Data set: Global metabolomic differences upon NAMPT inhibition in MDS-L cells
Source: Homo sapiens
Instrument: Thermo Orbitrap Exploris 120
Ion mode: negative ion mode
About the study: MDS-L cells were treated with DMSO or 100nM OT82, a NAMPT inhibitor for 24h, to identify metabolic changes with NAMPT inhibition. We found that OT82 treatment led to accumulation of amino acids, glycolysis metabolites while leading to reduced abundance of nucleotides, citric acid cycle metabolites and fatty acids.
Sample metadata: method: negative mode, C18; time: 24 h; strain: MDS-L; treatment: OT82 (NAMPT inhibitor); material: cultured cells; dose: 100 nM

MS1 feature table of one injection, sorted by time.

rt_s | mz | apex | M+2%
197 | 305.023 | 3.6e4 | -
197 | 701.539 | 3.2e4 | -
197 | 479.394 | 2.7e4 | -
198 | 68.996 | 3.4e5 | -
198 | 99.926 | 3.0e5 | -
198 | 594.376 | 8.9e4 | -
198 | 171.832 | 5.8e4 | -
198 | 73.030 | 5.2e4 | -
198 | 288.778 | 5.1e4 | -
198 | 515.282 | 4.4e4 | -
198 | 248.973 | 4.1e4 | -
198 | 136.991 | 4.0e4 | -
198 | 182.989 | 3.9e4 | -
198 | 83.050 | 3.9e4 | -
198 | 297.244 | 3.9e4 | -
198 | 241.996 | 3.8e4 | -
198 | 373.297 | 3.4e4 | -
198 | 84.009 | 3.2e4 | -
198 | 173.118 | 2.9e4 | -
198 | 269.103 | 2.8e4 | -
198 | 333.280 | 1.4e5 | -
198 | 114.936 | 8.5e4 | -
198 | 249.078 | 4.4e4 | -
198 | 836.538 | 4.3e4 | -
198 | 759.509 | 3.2e4 | -
198 | 181.014 | 2.9e4 | -
198 | 678.552 | 6.8e4 | -
198 | 303.109 | 3.6e4 | -
199 | 347.094 | 3.0e4 | -
199 | 116.964 | 3.4e4 | -
199 | 249.153 | 3.3e4 | -
199 | 351.252 | 5.6e4 | -
199 | 82.029 | 3.4e4 | -
199 | 792.576 | 3.4e4 | -
199 | 731.436 | 3.1e4 | -
199 | 299.114 | 2.9e4 | -
199 | 599.544 | 8.1e4 | -
200 | 253.217 | 3.3e4 | -
200 | 313.176 | 2.7e4 | -
200 | 223.020 | 6.5e4 | -
200 | 297.244 | 4.2e4 | -
200 | 210.044 | 3.6e4 | -
200 | 152.002 | 4.4e4 | -
200 | 122.976 | 3.4e4 | -
200 | 75.009 | 3.1e4 | -
201 | 100.934 | 1.4e5 | -
201 | 116.947 | 4.0e4 | -
201 | 767.543 | 3.7e4 | -
201 | 655.456 | 3.3e4 | -
201 | 393.171 | 3.1e4 | -
201 | 145.039 | 2.9e4 | -
201 | 479.394 | 2.8e4 | -
201 | 345.155 | 3.3e4 | -
201 | 299.149 | 3.9e4 | -
201 | 531.064 | 3.6e4 | -
201 | 600.547 | 2.8e4 | -
201 | 185.046 | 3.4e4 | -
201 | 225.113 | 2.8e4 | -
202 | 788.545 | 3.4e4 | -
202 | 66.018 | 3.3e4 | -
202 | 445.239 | 3.1e4 | -
202 | 145.087 | 3.0e4 | -
202 | 79.030 | 2.8e4 | -
202 | 305.023 | 2.7e4 | -
202 | 116.972 | 1.7e5 | -
202 | 680.549 | 4.3e4 | -
202 | 289.093 | 3.5e4 | -
202 | 315.145 | 3.0e4 | -
202 | 454.346 | 2.9e4 | -
202 | 227.041 | 3.3e4 | -
202 | 818.592 | 3.2e4 | -
202 | 183.066 | 2.9e4 | -
202 | 864.569 | 2.8e4 | -
202 | 371.138 | 4.0e4 | -
202 | 241.996 | 3.2e4 | -
203 | 295.264 | 1.8e5 | -
203 | 171.832 | 4.0e4 | -
203 | 116.895 | 3.5e4 | -
204 | 487.268 | 3.9e4 | -
204 | 213.113 | 2.9e4 | -
204 | 116.904 | 2.8e4 | -
204 | 366.222 | 6.3e4 | -
204 | 320.190 | 3.5e4 | -
204 | 121.944 | 6.3e4 | -
204 | 137.024 | 3.8e4 | -
204 | 677.449 | 3.6e4 | -
204 | 671.298 | 3.3e4 | -
204 | 129.976 | 2.9e4 | -
204 | 345.028 | 2.9e4 | -
205 | 367.270 | 4.9e4 | -
205 | 354.204 | 3.2e4 | -
205 | 203.082 | 3.3e5 | -
205 | 239.060 | 3.6e4 | -
205 | 128.933 | 3.2e4 | -
205 | 116.913 | 4.2e4 | -
205 | 116.953 | 4.1e4 | -
205 | 271.082 | 3.4e4 | -
205 | 536.406 | 3.1e4 | -
206 | 677.550 | 1.3e5 | -
206 | 513.355 | 4.0e4 | -
206 | 818.592 | 3.9e4 | -
206 | 222.121 | 2.9e4 | -
206 | 348.203 | 2.8e4 | -
206 | 99.926 | 2.8e5 | -
206 | 158.912 | 4.5e4 | -
206 | 211.988 | 3.8e4 | -
206 | 344.175 | 3.7e4 | -
206 | 113.061 | 3.4e4 | -
206 | 259.865 | 3.1e4 | -
206 | 755.527 | 3.0e4 | -
206 | 158.082 | 2.9e4 | -
207 | 180.034 | 1.1e5 | -
207 | 114.936 | 8.9e4 | -
207 | 121.039 | 2.8e4 | -
207 | 465.307 | 2.7e4 | -
207 | 243.917 | 3.0e4 | -
207 | 116.963 | 3.8e4 | -
207 | 136.991 | 3.6e4 | -
207 | 210.044 | 3.0e4 | -
207 | 177.913 | 4.1e4 | -
207 | 745.502 | 3.1e4 | -
208 | 116.893 | 4.2e4 | -
208 | 513.365 | 3.2e4 | -
208 | 417.211 | 3.2e4 | -
208 | 792.576 | 2.8e4 | -
208 | 159.919 | 5.3e4 | -
208 | 229.145 | 2.9e4 | -
208 | 625.560 | 5.0e4 | -
208 | 171.832 | 4.5e4 | -
208 | 99.045 | 3.8e4 | -
208 | 116.963 | 3.2e4 | -
209 | 99.926 | 3.2e5 | -
209 | 201.906 | 2.8e5 | -
209 | 116.972 | 1.9e5 | -
209 | 147.019 | 6.0e4 | -
209 | 68.002 | 4.4e4 | -
209 | 377.267 | 4.4e4 | -
209 | 126.905 | 3.9e4 | -
209 | 288.778 | 3.7e4 | -
209 | 397.255 | 3.6e4 | -
209 | 215.859 | 2.9e4 | -
209 | 220.968 | 2.8e4 | -
209 | 194.049 | 6.6e4 | -
209 | 95.952 | 3.7e4 | -
209 | 73.030 | 3.1e4 | -
209 | 611.329 | 3.1e4 | -
209 | 157.872 | 2.8e4 | -
209 | 143.021 | 2.7e4 | -
209 | 369.301 | 5.2e4 | -
209 | 886.553 | 3.4e4 | -
210 | 246.106 | 3.6e4 | -
210 | 199.170 | 2.9e4 | -
210 | 199.098 | 3.5e4 | -
210 | 738.508 | 3.3e4 | -
211 | 96.020 | 3.0e4 | -
211 | 201.040 | 2.8e4 | -
211 | 71.014 | 2.8e4 | -
211 | 249.153 | 2.8e4 | -
211 | 130.957 | 5.2e4 | -
211 | 217.108 | 4.1e4 | -
211 | 203.074 | 2.9e4 | -
211 | 788.545 | 4.0e4 | -
211 | 160.869 | 4.0e4 | -
211 | 227.129 | 3.8e4 | -
211 | 302.073 | 3.2e4 | -
211 | 182.989 | 3.1e4 | -
211 | 285.134 | 3.0e4 | -
211 | 202.970 | 3.0e4 | -
211 | 536.406 | 2.8e4 | -
211 | 169.087 | 2.8e4 | -
212 | 92.928 | 1.3e5 | -
212 | 171.832 | 4.7e4 | -
212 | 347.094 | 3.7e4 | -
212 | 317.124 | 2.8e4 | -
212 | 162.914 | 9.7e4 | -
212 | 594.376 | 8.3e4 | -
212 | 98.025 | 4.2e4 | -
212 | 487.268 | 3.4e4 | -
212 | 99.926 | 3.5e5 | -
212 | 248.582 | 7.4e4 | -
212 | 237.099 | 5.6e4 | -
212 | 755.526 | 4.3e4 | -
212 | 470.261 | 4.3e4 | -
212 | 513.355 | 4.1e4 | -
212 | 655.456 | 3.9e4 | -
212 | 517.394 | 3.9e4 | -
212 | 571.326 | 3.7e4 | -
212 | 417.211 | 3.5e4 | -
212 | 299.045 | 3.1e4 | -
212 | 116.950 | 2.7e4 | -
212 | 201.957 | 1.5e5 | -
212 | 231.051 | 4.2e4 | -
212 | 395.293 | 3.9e4 | -
212 | 289.093 | 3.9e4 | -
212 | 173.118 | 3.9e4 | -
212 | 212.911 | 3.4e4 | -
213 | 311.981 | 5.5e4 | -
213 | 163.912 | 4.1e4 | -
213 | 95.025 | 3.9e4 | -
213 | 199.932 | 2.9e4 | -
213 | 314.805 | 2.8e4 | -
213 | 353.137 | 2.8e4 | -
213 | 367.269 | 4.0e4 | -
213 | 273.075 | 3.5e4 | -
213 | 760.511 | 3.5e4 | -
213 | 337.236 | 3.8e4 | -
213 | 792.576 | 3.4e4 | -
213 | 243.917 | 3.2e4 | -
213 | 99.045 | 3.0e4 | -
214 | 371.138 | 3.5e4 | -
214 | 257.067 | 3.5e4 | -
214 | 513.366 | 3.0e4 | -
214 | 87.009 | 2.4e5 | -
214 | 227.074 | 4.3e4 | -
214 | 329.124 | 4.2e4 | -
214 | 401.141 | 3.4e4 | -
214 | 764.524 | 3.3e4 | -
214 | 137.987 | 3.1e4 | -
214 | 221.067 | 3.1e4 | -
214 | 862.553 | 3.0e4 | -
214 | 158.082 | 2.9e4 | -
214 | 99.926 | 3.4e5 | -
214 | 116.972 | 1.4e5 | -
214 | 118.970 | 1.1e5 | -
214 | 171.832 | 5.0e4 | -
214 | 445.239 | 4.8e4 | -
214 | 306.197 | 4.5e4 | -
214 | 168.034 | 3.7e4 | -
214 | 175.887 | 3.4e4 | -
214 | 121.039 | 3.4e4 | -
214 | 71.014 | 3.1e4 | -
214 | 202.958 | 3.0e4 | -
214 | 94.925 | 1.0e5 | -
214 | 116.949 | 3.9e4 | -
214 | 137.024 | 3.8e4 | -
214 | 132.923 | 3.0e4 | -
215 | 590.339 | 4.5e4 | -
215 | 367.215 | 4.5e4 | -
215 | 833.519 | 3.4e4 | -
215 | 344.175 | 3.0e4 | -
215 | 136.899 | 2.9e4 | -
215 | 397.254 | 2.8e4 | -
215 | 160.911 | 4.4e4 | -
215 | 122.024 | 2.9e4 | -
216 | 315.145 | 3.8e4 | -
216 | 116.912 | 3.2e4 | -
216 | 270.797 | 6.0e4 | -
216 | 288.778 | 5.0e4 | -
216 | 207.012 | 3.7e4 | -
216 | 329.161 | 3.3e4 | -
216 | 141.924 | 3.0e4 | -
216 | 366.222 | 7.9e4 | -
217 | 83.025 | 2.7e5 | -
217 | 158.976 | 5.9e4 | -
217 | 68.014 | 5.3e4 | -
217 | 116.951 | 5.2e4 | -
217 | 116.963 | 4.0e4 | -
217 | 345.155 | 3.0e4 | -
217 | 315.109 | 4.4e4 | -
217 | 654.462 | 3.9e4 | -
217 | 222.121 | 3.6e4 | -
217 | 166.023 | 3.2e4 | -
217 | 167.837 | 1.7e5 | -
217 | 153.869 | 1.2e5 | -
217 | 421.148 | 7.5e4 | -
217 | 272.820 | 7.0e4 | -
217 | 115.921 | 6.8e4 | -
217 | 116.905 | 4.5e4 | -
217 | 229.145 | 3.4e4 | -
217 | 348.203 | 3.2e4 | -
217 | 277.051 | 2.2e5 | -
217 | 158.871 | 1.3e5 | -
217 | 179.035 | 4.3e4 | -
217 | 185.046 | 4.3e4 | -
217 | 116.909 | 4.0e4 | -
217 | 101.934 | 3.7e4 | -
217 | 749.532 | 3.2e4 | -
217 | 285.134 | 3.2e4 | -
217 | 344.175 | 2.9e4 | -
217 | 731.436 | 2.8e4 | -
218 | 155.866 | 8.7e4 | -
218 | 171.832 | 7.2e4 | -
218 | 177.913 | 4.6e4 | -
218 | 837.486 | 4.2e4 | -
218 | 168.981 | 3.6e4 | -
218 | 257.139 | 3.0e4 | -
218 | 341.223 | 1.8e5 | 23
218 | 419.151 | 1.5e5 | -
218 | 758.659 | 7.6e4 | -
218 | 276.054 | 7.4e4 | -
218 | 589.469 | 6.9e4 | -
218 | 501.110 | 4.5e4 | -
218 | 524.352 | 3.6e4 | -
218 | 113.061 | 3.6e4 | -
218 | 615.359 | 3.4e4 | -
218 | 445.372 | 2.2e5 | -
218 | 567.536 | 1.5e5 | -
218 | 319.241 | 1.3e5 | -
218 | 119.933 | 1.3e5 | -
218 | 670.300 | 9.7e4 | -
218 | 116.893 | 8.5e4 | -
218 | 116.964 | 8.3e4 | -
218 | 329.270 | 6.3e4 | -
218 | 286.987 | 4.5e4 | -
218 | 202.906 | 4.4e4 | -
218 | 221.067 | 4.3e4 | -
218 | 447.270 | 4.0e4 | -
218 | 116.947 | 3.6e4 | -
218 | 138.890 | 7.6e4 | -
218 | 383.190 | 5.3e4 | -
218 | 321.238 | 4.6e4 | -
218 | 156.912 | 4.0e4 | -
218 | 181.014 | 3.9e4 | -
219 | 169.834 | 1.4e5 | -
219 | 525.201 | 7.4e4 | -
219 | 160.868 | 5.9e4 | -
219 | 368.242 | 4.7e4 | -
219 | 116.901 | 3.8e4 | -
219 | 227.056 | 3.1e4 | -
219 | 122.024 | 2.9e4 | -
219 | 423.182 | 2.9e5 | -
219 | 137.892 | 2.3e5 | -
219 | 589.518 | 1.8e5 | -
219 | 234.820 | 1.2e5 | -
219 | 757.657 | 1.0e5 | -
219 | 218.858 | 6.4e4 | -
219 | 236.817 | 5.3e4 | -
219 | 446.170 | 4.8e4 | -
219 | 116.951 | 4.4e4 | -
219 | 285.098 | 3.6e4 | -
219 | 114.949 | 3.9e5 | -
219 | 160.938 | 3.3e5 | -
219 | 345.883 | 1.5e5 | -
219 | 116.972 | 1.1e5 | -
219 | 351.252 | 7.2e4 | -
219 | 446.375 | 6.2e4 | -
219 | 97.931 | 4.1e4 | -
219 | 438.686 | 4.0e4 | -
219 | 654.461 | 3.2e4 | -
219 | 132.900 | 2.4e5 | -
219 | 523.349 | 1.1e5 | -
219 | 235.820 | 4.6e4 | -
219 | 671.299 | 3.7e4 | -
219 | 788.544 | 3.6e4 | -
219 | 863.565 | 3.3e4 | -
220 | 669.298 | 1.7e5 | -
220 | 424.184 | 6.2e4 | -
220 | 113.061 | 3.3e4 | -
220 | 145.039 | 2.9e4 | -
220 | 116.902 | 3.3e4 | -
220 | 258.864 | 1.1e5 | -
220 | 215.859 | 6.8e4 | -
220 | 199.851 | 5.2e4 | -
220 | 249.985 | 4.0e4 | -
221 | 116.972 | 1.1e5 | -
221 | 309.280 | 9.7e4 | -
221 | 342.173 | 5.2e4 | -
221 | 259.865 | 5.1e4 | -
221 | 287.994 | 4.2e4 | -
221 | 679.547 | 4.2e4 | -
221 | 227.074 | 4.1e4 | -
221 | 168.981 | 3.5e4 | -
221 | 767.543 | 3.2e4 | -
221 | 399.975 | 3.7e4 | -
221 | 79.018 | 3.6e4 | -
221 | 301.093 | 3.3e4 | -
221 | 258.955 | 2.9e4 | -
221 | 116.944 | 6.9e4 | -
221 | 764.523 | 4.0e4 | -
221 | 66.018 | 3.6e4 | -
221 | 116.959 | 3.1e4 | -
222 | 392.317 | 3.7e4 | -
222 | 130.957 | 3.6e4 | -
222 | 116.908 | 4.6e4 | -
222 | 347.094 | 3.5e4 | -
222 | 316.779 | 1.5e5 | -
222 | 338.761 | 1.2e5 | -
222 | 171.832 | 6.5e4 | -
222 | 551.363 | 2.9e4 | -
222 | 214.859 | 4.2e5 | -
222 | 218.852 | 2.3e5 | -
222 | 201.957 | 2.2e5 | -
222 | 343.886 | 2.0e5 | -
222 | 467.287 | 1.3e5 | -
222 | 116.895 | 5.8e4 | -
222 | 339.761 | 5.3e4 | -
222 | 204.973 | 5.0e4 | -
222 | 371.138 | 4.9e4 | -
223 | 257.846 | 2.0e5 | -
223 | 443.242 | 1.2e5 | -
223 | 176.884 | 8.6e4 | -
223 | 255.196 | 2.8e4 | -
223 | 88.004 | 2.2e5 | -
223 | 317.779 | 6.9e4 | -
223 | 258.845 | 6.0e4 | -
223 | 759.509 | 5.2e4 | -
223 | 253.217 | 3.9e4 | -
223 | 328.997 | 3.0e4 | -
223 | 82.954 | 2.2e5 | -
223 | 72.993 | 1.6e5 | -
